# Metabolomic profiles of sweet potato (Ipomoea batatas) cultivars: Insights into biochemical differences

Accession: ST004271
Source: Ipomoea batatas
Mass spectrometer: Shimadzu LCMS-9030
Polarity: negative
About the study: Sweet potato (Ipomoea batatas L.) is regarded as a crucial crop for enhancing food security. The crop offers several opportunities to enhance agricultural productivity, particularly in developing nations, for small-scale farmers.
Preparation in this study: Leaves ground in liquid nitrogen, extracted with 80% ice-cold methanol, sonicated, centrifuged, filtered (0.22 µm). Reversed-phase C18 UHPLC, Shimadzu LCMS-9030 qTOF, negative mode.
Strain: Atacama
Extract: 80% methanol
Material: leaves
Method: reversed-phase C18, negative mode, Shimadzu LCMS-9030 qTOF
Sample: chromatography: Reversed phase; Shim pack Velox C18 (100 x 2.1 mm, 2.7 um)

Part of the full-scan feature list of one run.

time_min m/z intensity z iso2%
1.42 353.023 1.1e3 - -
1.42 371.091 1.1e3 - -
1.42 329.088 1.3e3 - -
1.42 279.109 1.6e3 - -
1.43 391.044 3.9e3 - -
1.45 353.834 1.1e3 - -
1.45 354.514 1.3e3 - -
1.45 444.978 1.0e3 - -
1.45 421.073 3.4e3 - -
1.46 370.087 3.9e3 - -
1.46 178.974 1.5e3 - -
1.46 353.363 1.2e3 - -
1.46 354.054 1.0e3 - -
1.46 724.183 2.1e3 1 -
1.46 354.344 1.6e3 - -
1.46 496.998 1.4e3 - -
1.47 465.067 2.9e3 - -
1.47 354.389 1.2e3 - -
1.47 767.122 1.1e3 - -
1.48 715.171 2.0e3 - -
1.48 773.099 1.5e3 1 -
1.48 354.433 1.4e3 3 -
1.48 354.813 1.0e3 - -
1.48 353.788 1.1e3 - -
1.48 354.747 1.1e3 - -
1.49 719.116 2.1e3 - -
1.49 353.008 1.9e3 - -
1.49 354.326 1.2e3 - -
1.49 353.329 1.4e3 - -
1.49 354.484 1.2e3 - -
1.49 705.169 1.1e3 1 -
1.49 179.035 2.7e3 - -
1.49 354.840 9.9e2 - -
1.50 437.041 2.5e3 1 -
1.50 353.443 1.1e3 - -
1.50 731.170 3.0e3 - -
1.50 354.411 1.7e3 - -
1.50 351.073 1.6e3 - -
1.50 354.302 1.2e3 - -
1.50 545.116 1.1e3 - -
1.51 761.102 3.4e3 1 30
1.51 353.485 2.2e3 - -
1.51 435.070 1.8e3 - -
1.51 203.082 1.3e3 - -
1.51 355.205 1.0e3 - -
1.51 452.006 2.9e3 - -
1.51 751.148 2.6e3 1 -
1.51 353.555 1.5e3 - -
1.51 354.366 1.3e3 - -
1.51 354.458 1.2e3 - -
1.52 353.458 1.7e3 - -
1.52 498.009 1.3e3 - -
1.52 772.096 2.7e3 - -
1.52 353.766 1.4e3 - -
1.52 481.001 1.1e3 - -
1.53 135.045 1.8e3 - -
1.53 453.057 1.1e3 - -
1.53 454.016 2.1e3 - -
1.53 353.429 1.1e3 - -
1.53 354.232 1.2e3 - -
1.53 353.367 1.2e3 - -
1.54 354.660 1.1e3 - -
1.54 353.011 1.1e3 - -
1.55 763.085 9.9e2 - -
1.56 387.000 2.0e3 - -
1.56 433.043 1.0e3 - -
1.56 353.654 1.0e3 - -
1.57 367.017 3.6e3 - -
1.57 443.058 2.4e3 - -
1.57 455.015 1.5e3 - -
1.59 691.153 1.6e3 - -
1.59 411.047 2.1e3 - -
1.60 477.954 1.1e3 - -
1.62 465.126 1.0e3 - -
1.65 315.073 2.4e3 - -
1.65 375.031 1.8e3 - -
1.66 299.077 1.7e3 - -
1.66 353.050 1.2e3 - -
1.66 377.084 1.5e3 - -
1.67 165.019 1.1e3 - -
1.68 447.115 2.7e3 1 -
1.69 383.062 1.3e3 - -
1.70 497.107 1.0e3 - -
1.70 343.095 9.6e2 - -
1.73 286.065 1.3e3 - -
1.77 366.005 1.3e3 - -
1.79 219.051 3.2e3 - -
1.81 461.131 3.5e3 - -
1.84 789.210 1.3e3 - -
1.84 462.134 1.0e3 - -
1.87 365.012 3.6e3 - -
1.88 193.051 1.1e3 - -
1.90 313.084 1.6e3 - -
1.92 380.067 1.9e3 - -
1.93 173.045 3.1e3 - -
1.93 365.017 2.1e3 - -
1.94 515.141 1.5e3 - -
1.94 135.045 1.2e3 - -
1.94 160.842 1.1e3 - -
1.94 162.839 9.7e2 - -
1.95 369.036 1.6e3 - -
1.95 396.055 1.1e3 - -
1.99 344.100 1.7e3 - -
2.01 504.145 1.2e3 1 -
2.01 343.102 2.0e3 - -
2.01 305.070 1.6e3 - -
2.03 334.070 1.1e3 - -
2.03 339.130 2.4e3 - -
2.04 229.156 1.2e3 - -
2.06 377.065 1.9e3 - -
2.06 335.080 1.1e3 - -
2.08 377.086 1.1e3 - -
2.08 409.075 1.5e3 - -
2.11 405.060 1.3e3 - -
2.12 134.865 9.8e2 - -
2.12 349.060 1.3e3 - -
2.13 407.060 1.2e3 - -
2.16 377.070 1.8e3 - -
2.19 177.019 1.4e3 - -
2.21 531.118 1.1e3 - -
2.23 411.047 1.2e3 - -
2.24 451.060 1.5e3 - -
2.25 443.058 1.3e3 - -
2.26 421.075 2.4e3 1 -
2.26 707.184 1.6e3 - -
2.26 727.195 2.6e3 - -
2.26 452.005 1.5e3 - -
2.26 723.179 1.4e3 - -
2.28 365.052 1.0e3 - -
2.28 404.164 1.2e3 - -
2.29 377.085 1.1e3 - -
2.29 332.059 1.2e3 - -
2.30 489.036 9.8e2 - -
2.31 286.047 1.4e3 - -
2.31 459.052 1.4e3 - -
2.32 497.061 1.3e3 - -
2.35 415.088 1.3e3 - -
2.35 515.140 9.7e2 - -
2.35 655.135 1.2e3 - -
2.36 307.026 2.0e3 - -
2.36 467.056 1.4e3 - -
2.36 427.042 1.7e3 - -
2.36 739.174 1.4e3 - -
2.36 120.996 2.8e3 - -
2.37 469.007 9.9e2 - -
2.38 327.072 1.1e3 - -
2.39 153.019 3.2e3 - -
2.39 468.000 1.9e3 - -
2.39 391.065 1.8e3 - -
2.42 367.065 1.9e3 - -
2.47 511.110 1.5e3 - -
2.47 355.102 9.9e2 - -
2.48 327.074 1.2e3 - -
2.51 241.108 1.3e3 - -
2.51 465.105 1.1e3 - -
2.51 389.088 1.3e3 - -
2.51 343.101 9.9e2 - -
2.52 174.956 1.2e3 - -
2.54 220.061 1.1e3 - -
2.58 190.928 1.3e3 - -
2.61 207.931 1.3e3 - -
2.64 285.061 1.1e3 - -
2.65 112.985 1.4e3 - -
2.69 399.094 1.3e3 - -
2.77 411.091 1.5e3 - -
2.79 344.107 1.6e3 1 -
2.83 503.141 3.5e3 - -
2.83 531.115 1.8e3 1 -
2.83 298.807 1.3e3 - -
2.84 485.092 1.4e3 - -
2.87 278.960 1.5e3 - -
2.88 303.900 1.8e3 - -
2.89 574.043 1.0e3 - -
2.90 323.957 2.9e3 - -
2.90 447.966 1.7e3 - -
2.90 321.941 1.1e3 - -
2.91 308.993 1.1e3 - -
2.92 409.076 2.8e3 1 -
2.92 305.897 1.3e3 - -
2.93 412.992 3.6e3 - -
2.93 479.977 2.8e3 - -
2.93 179.350 1.2e3 - -
2.93 315.009 1.0e3 - -
2.93 480.961 1.7e3 - -
2.93 134.037 2.3e3 - -
2.94 366.067 2.0e3 - -
2.94 483.958 1.5e3 - -
2.94 484.957 1.9e3 - -
2.94 485.959 1.2e3 - -
2.94 482.958 1.0e3 - -
2.94 179.250 9.8e2 - -
2.95 181.040 3.9e3 - -
2.95 409.994 1.2e3 - -
2.95 486.958 2.3e3 - -
2.95 360.081 2.2e3 - -
2.95 488.960 1.0e3 - -
2.97 658.011 9.9e2 - -
2.97 178.990 9.8e2 - -
2.99 443.058 1.9e3 - -
2.99 659.011 1.3e3 - -
2.99 717.167 2.0e3 - -
2.99 423.080 1.1e3 - -
3.00 515.141 2.5e3 1 -
3.01 135.012 3.6e3 - -
3.01 353.364 1.2e3 - -
3.01 661.011 1.2e3 - -
3.01 707.379 1.1e3 - -
3.02 751.149 2.4e3 1 -
3.02 353.005 2.4e3 - -
3.02 533.131 2.3e3 - -
3.02 354.032 9.6e2 - -
3.02 553.120 2.6e3 1 -
3.02 540.121 1.3e3 - -
3.03 473.041 2.3e3 - -
3.03 709.062 1.4e3 1 -
3.03 353.721 1.5e3 - -
3.04 587.046 2.6e3 - -
3.04 353.600 2.2e3 - -
3.04 708.373 1.1e3 - -
3.05 353.389 1.6e3 - -
3.05 708.346 9.9e2 - -
3.05 353.443 1.0e3 - -
3.07 353.679 1.3e3 - -
3.07 354.053 1.0e3 - -
3.07 707.799 1.0e3 - -
3.07 193.056 9.9e2 - -
3.08 707.870 1.7e3 - -
3.08 707.726 1.2e3 - -
3.08 135.012 2.5e3 - -
3.08 353.018 4.0e3 - -
3.08 353.657 1.8e3 - -
3.09 707.945 1.6e3 - -
3.10 857.238 1.9e3 1 -
3.10 791.137 1.2e3 - -
3.10 353.723 1.9e3 - -
3.10 353.367 1.5e3 - -
3.10 708.008 1.4e3 - -
3.11 759.100 1.1e3 - -
3.11 707.836 2.3e3 - -
3.11 135.000 1.0e3 - -
3.12 707.968 1.6e3 - -
3.12 708.119 1.4e3 - -
3.12 708.043 1.1e3 - -
3.12 707.695 1.3e3 - -
3.12 353.554 2.5e3 - -
3.13 354.565 1.2e3 - -
3.13 707.098 1.3e3 - -
3.13 710.143 1.0e3 - -
3.14 708.103 1.4e3 - -
3.14 353.351 1.0e3 - -
3.14 193.057 9.8e2 - -
3.15 708.936 2.2e3 - -
3.15 353.415 1.4e3 - -
3.15 354.840 1.2e3 - -
3.16 733.642 1.4e3 - -
3.16 709.912 1.1e3 - -
3.16 708.769 1.4e3 - -
3.16 354.789 1.3e3 - -
3.16 354.302 1.9e3 - -
3.16 325.093 1.8e3 - -
3.16 454.015 1.7e3 - -
3.17 356.098 3.7e3 - -
3.17 709.025 2.1e3 - -
3.17 354.484 1.6e3 - -
3.17 922.684 1.2e3 2 -
3.17 192.059 3.8e3 - -
3.17 744.632 1.7e3 - -
3.17 707.962 1.6e3 - -
3.17 193.060 1.4e3 - -
3.17 708.396 1.4e3 - -
3.18 708.804 2.0e3 - -
3.18 353.622 1.8e3 - -
3.18 708.866 1.7e3 1 -
3.18 353.898 1.1e3 - -
3.18 354.867 1.0e3 - -
3.18 734.144 1.0e3 - -
3.18 355.306 9.9e2 - -
3.18 701.171 9.7e2 - -
3.18 762.103 2.5e3 - -
3.18 353.679 1.9e3 - -
3.18 353.966 1.5e3 - -
3.18 354.813 1.1e3 - -
3.18 932.670 1.1e3 - -
3.19 353.766 2.3e3 - -
3.19 707.904 1.9e3 - -
3.19 354.277 1.7e3 - -
3.19 453.061 1.5e3 - -
3.19 353.390 2.6e3 - -
3.19 354.345 2.4e3 - -
3.19 354.540 1.4e3 - -
3.19 721.164 1.4e3 - -
3.19 709.556 1.1e3 - -
3.19 708.954 2.7e3 - -
3.19 353.458 2.3e3 - -
3.19 707.992 2.2e3 - -
3.19 708.022 1.9e3 - -
3.19 354.433 1.7e3 3 -
3.19 658.157 1.4e3 - -
3.19 354.633 1.2e3 - -
3.19 707.647 1.1e3 - -
3.19 709.451 9.7e2 - -
3.20 353.484 3.4e3 - -
3.20 354.411 1.7e3 - -
3.20 709.774 1.2e3 1 -
3.20 355.205 1.1e3 - -
3.20 355.231 1.1e3 3 -
3.20 745.635 1.1e3 - -
3.20 709.122 2.2e3 - -
3.20 556.592 2.0e3 2 -
3.20 353.595 1.9e3 - -
3.21 711.195 2.7e3 - -
3.21 708.938 2.6e3 - -
3.21 353.699 2.4e3 - -
3.21 178.992 2.0e3 - -
3.21 708.992 1.9e3 2 -
3.21 354.389 1.4e3 3 -
3.21 758.100 1.2e3 - -
3.21 835.064 1.0e3 - -
3.21 760.599 9.7e2 - -
3.21 709.056 2.6e3 - -
3.21 353.662 1.7e3 - -
3.21 921.680 1.3e3 - -
3.21 354.255 1.1e3 - -
3.21 705.169 4.0e3 - -
3.21 354.366 1.9e3 - -
3.21 708.050 1.7e3 - -
3.21 354.690 1.1e3 3 -
3.21 709.589 1.0e3 - -
3.22 353.944 2.2e3 - -
3.22 707.779 2.0e3 - -
3.22 707.844 2.0e3 - -
3.22 389.065 1.6e3 - -
3.22 354.458 1.6e3 - -
3.22 711.282 1.1e3 - -
3.22 353.577 3.1e3 - -
3.22 353.254 2.1e3 - -
3.22 354.326 2.0e3 - -
3.22 178.997 1.8e3 - -
3.22 763.105 1.6e3 - -
3.22 354.514 1.5e3 - -
3.22 353.430 1.5e3 - -
3.22 709.274 1.4e3 - -
3.22 709.408 1.2e3 - -
3.22 707.612 1.1e3 - -
3.22 709.532 1.0e3 2 -
3.22 750.159 1.7e3 - -
3.22 746.141 1.7e3 - -
3.22 707.573 1.5e3 - -
3.22 708.582 1.2e3 - -
3.22 708.739 1.1e3 - -
3.23 708.967 3.6e3 - -
3.23 708.833 2.3e3 - -
3.23 933.171 1.2e3 - -
3.23 709.369 1.0e3 - -
3.23 351.073 3.0e3 - -
3.23 707.746 2.3e3 - -
3.23 706.173 2.0e3 - -
3.23 708.115 1.7e3 - -
3.23 354.033 1.3e3 - -
3.23 449.086 1.2e3 - -
3.23 708.551 1.2e3 - -
3.23 709.956 1.0e3 2 -
3.24 452.063 3.7e3 - -
3.24 465.078 2.9e3 - -
3.24 708.902 2.3e3 - -
3.24 707.961 1.6e3 - -
3.24 352.078 1.4e3 - -
3.24 471.024 2.1e3 1 -
3.24 715.170 1.8e3 - -
3.24 481.001 1.8e3 - -
3.24 353.831 1.8e3 - -
3.24 922.182 1.6e3 1 -
3.24 354.660 1.2e3 - -
3.24 708.644 9.8e2 - -
3.24 354.232 1.7e3 - -
3.24 709.278 1.4e3 1 -
3.24 747.147 1.2e3 - -
3.24 709.624 1.2e3 - -
3.24 709.738 9.6e2 2 -
3.25 707.709 2.0e3 - -
3.25 354.208 1.7e3 - -
3.25 707.669 1.1e3 - -
3.25 759.100 1.0e3 - -
3.25 353.352 9.7e2 - -
3.26 354.747 1.4e3 - -
3.26 354.608 1.1e3 - -
3.26 443.084 3.3e3 - -
3.26 671.166 1.8e3 - -
3.26 353.369 1.8e3 - -
3.26 193.051 1.1e3 - -
3.27 383.008 2.5e3 - -
3.27 353.596 2.5e3 - -
3.27 354.056 1.5e3 - -
3.27 407.008 1.2e3 - -
3.27 353.924 1.1e3 - -
3.27 379.545 1.5e3 - -
3.28 707.685 1.8e3 - -
3.28 391.045 1.5e3 - -
3.28 709.089 1.4e3 - -
3.30 498.011 2.3e3 - -
